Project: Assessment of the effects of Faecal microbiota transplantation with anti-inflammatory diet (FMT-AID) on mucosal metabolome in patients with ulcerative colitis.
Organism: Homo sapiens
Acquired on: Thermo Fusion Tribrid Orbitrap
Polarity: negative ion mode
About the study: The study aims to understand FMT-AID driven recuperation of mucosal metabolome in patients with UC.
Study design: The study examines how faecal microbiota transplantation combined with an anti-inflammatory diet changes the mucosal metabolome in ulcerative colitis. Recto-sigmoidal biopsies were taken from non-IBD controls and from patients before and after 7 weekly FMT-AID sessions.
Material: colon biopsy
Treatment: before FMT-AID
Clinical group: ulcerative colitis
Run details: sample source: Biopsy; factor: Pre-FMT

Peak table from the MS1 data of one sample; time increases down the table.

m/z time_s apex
288.923 96 1.6e5
166.835 96 1.6e5
250.949 96 7.4e4
158.847 96 6.8e4
168.944 96 6.2e4
197.818 96 5.9e4
197.796 96 5.9e4
195.822 96 5.3e4
408.069 96 5.1e4
80.917 96 4.0e4
196.985 96 3.8e4
273.824 96 2.9e4
199.816 96 2.7e4
140.918 96 2.6e4
195.828 96 2.5e4
546.102 96 2.5e4
410.066 96 1.9e4
256.997 97 9.9e4
168.832 97 6.3e4
211.874 97 3.5e4
258.994 97 3.3e4
218.035 97 2.8e4
78.919 97 2.8e4
172.845 97 2.5e4
110.899 97 2.3e4
406.653 97 2.2e4
404.015 99 2.2e5
197.815 99 1.4e5
166.836 99 1.4e5
154.898 99 1.3e5
154.919 99 9.0e4
239.761 99 8.1e4
199.812 99 6.6e4
310.103 99 5.5e4
152.884 99 4.9e4
197.821 99 4.2e4
508.895 99 3.8e4
159.845 99 3.7e4
134.897 99 3.5e4
163.840 99 3.0e4
254.981 99 2.8e4
473.930 99 2.6e4
199.800 101 2.1e5
166.837 101 9.7e4
156.896 101 8.8e4
314.711 101 4.3e4
138.921 101 3.1e4
176.884 101 2.9e4
178.834 101 2.5e4
693.121 101 1.8e4
174.861 101 1.8e4
199.810 103 1.5e5
613.142 103 6.2e4
201.807 103 3.7e4
153.871 103 2.7e4
193.821 103 1.9e4
222.798 103 1.5e4
413.651 105 2.1e5
411.654 105 1.7e5
241.758 105 1.3e5
185.022 105 1.3e5
415.648 105 1.2e5
295.737 105 1.0e5
243.756 105 9.1e4
232.000 105 8.2e4
445.982 105 8.0e4
409.657 105 7.5e4
273.967 105 4.5e4
212.887 105 4.5e4
210.017 105 3.5e4
315.885 105 3.3e4
475.926 105 3.2e4
245.753 105 2.8e4
156.916 105 2.8e4
262.765 105 2.7e4
168.043 105 2.4e4
260.768 105 2.4e4
201.871 105 2.2e4
346.067 105 2.2e4
461.974 105 2.1e4
297.006 105 2.1e4
178.859 105 1.9e4
94.990 105 1.9e4
297.734 106 1.5e5
166.009 106 1.1e5
441.682 106 1.1e5
128.038 106 9.7e4
174.887 106 9.5e4
439.685 106 8.6e4
443.679 106 5.4e4
216.854 106 5.2e4
417.645 106 5.1e4
380.988 106 4.6e4
145.062 106 4.5e4
247.965 106 3.8e4
221.825 106 3.7e4
437.688 106 3.6e4
201.807 106 3.1e4
466.006 106 2.4e4
237.936 106 2.3e4
317.882 106 2.3e4
346.069 106 2.1e4
197.828 106 2.0e4
199.873 106 1.9e4
420.997 106 1.8e4
208.825 106 1.7e4
444.024 108 6.3e4
243.953 108 3.3e4
189.862 108 3.0e4
188.857 108 2.9e4
470.921 108 2.6e4
223.822 108 2.4e4
128.881 108 1.9e4
325.034 108 1.8e4
186.856 108 1.7e4
160.062 110 2.2e5
226.012 110 2.1e5
216.985 110 2.0e5
161.850 110 1.8e5
177.845 110 1.6e5
163.847 110 1.5e5
203.844 110 1.3e5
247.995 110 1.1e5
211.831 110 8.3e4
105.019 110 6.9e4
475.100 110 6.6e4
267.954 110 5.9e4
165.844 110 4.9e4
181.839 110 4.5e4
170.871 110 3.4e4
126.881 110 2.2e4
497.082 110 2.1e4
201.968 110 1.9e4
129.867 110 1.8e4
218.817 112 2.6e5
220.814 112 2.4e5
220.856 112 2.2e5
125.873 112 2.1e5
341.851 112 1.7e5
339.854 112 1.6e5
122.894 112 1.5e5
179.842 112 1.4e5
119.947 112 1.3e5
127.870 112 1.1e5
159.860 112 8.5e4
187.873 112 8.1e4
295.094 112 7.8e4
222.812 112 7.6e4
241.794 112 7.5e4
279.768 112 7.1e4
277.770 112 7.1e4
257.078 112 5.2e4
343.848 112 4.8e4
206.840 112 4.7e4
121.944 112 4.4e4
199.899 112 3.8e4
409.052 112 3.5e4
264.926 112 2.9e4
281.905 112 2.9e4
255.909 112 2.9e4
213.873 112 2.8e4
124.895 112 2.8e4
128.040 112 2.4e4
173.093 112 2.3e4
159.879 112 2.3e4
236.878 112 2.2e4
146.983 112 2.2e4
171.832 112 2.1e4
166.924 112 2.0e4
225.897 113 2.7e5
213.889 113 2.5e5
185.875 113 2.0e5
215.886 113 1.8e5
227.895 113 9.5e4
262.929 113 8.6e4
279.908 113 7.9e4
229.882 113 7.5e4
247.985 113 7.3e4
164.927 113 7.2e4
135.902 113 6.7e4
189.871 113 5.8e4
187.874 113 5.2e4
243.791 113 5.1e4
128.039 113 5.0e4
231.880 113 5.0e4
431.034 113 4.5e4
219.863 113 4.5e4
349.883 113 4.4e4
124.891 113 4.1e4
129.032 113 3.5e4
414.044 113 3.4e4
219.932 113 3.4e4
116.926 113 3.0e4
137.899 113 2.5e4
232.859 113 2.4e4
300.903 113 2.4e4
231.864 113 2.4e4
181.917 113 2.3e4
256.894 113 2.2e4
251.823 113 2.0e4
